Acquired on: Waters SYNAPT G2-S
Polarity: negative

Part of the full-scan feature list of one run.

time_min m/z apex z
10.79 353.200 4.1e3 1
11.12 421.227 1.3e5 1
11.12 489.214 7.4e3 1
11.39 836.580 9.4e3 1
11.72 293.179 2.2e4 1
12.46 317.176 5.9e3 1
13.21 325.185 3.3e4 1
13.26 264.935 4.3e3 -
13.26 720.780 2.5e3 -
13.26 348.896 2.4e3 -
13.34 112.986 3.3e4 -
13.34 248.961 3.2e4 -
13.34 180.973 1.1e4 -
13.34 332.922 8.2e3 -
13.34 400.910 8.2e3 -
13.34 620.846 6.2e3 1
13.34 552.858 5.8e3 1
13.34 688.834 5.8e3 -
13.34 772.794 5.4e3 -
13.34 484.871 4.9e3 1
13.34 840.782 4.7e3 1
13.34 704.807 4.7e3 1
13.34 636.820 4.5e3 1
13.34 788.769 3.8e3 1
13.34 416.883 3.3e3 -
13.40 836.582 2.8e3 -
13.46 595.290 6.0e3 -
13.46 529.066 3.2e3 1
13.46 309.101 2.5e3 -
13.60 116.929 1.3e4 -
13.60 152.895 2.7e3 -
13.68 224.003 3.4e3 -
13.68 258.993 2.5e3 -
13.74 199.997 1.3e4 2
13.74 422.983 3.6e3 1
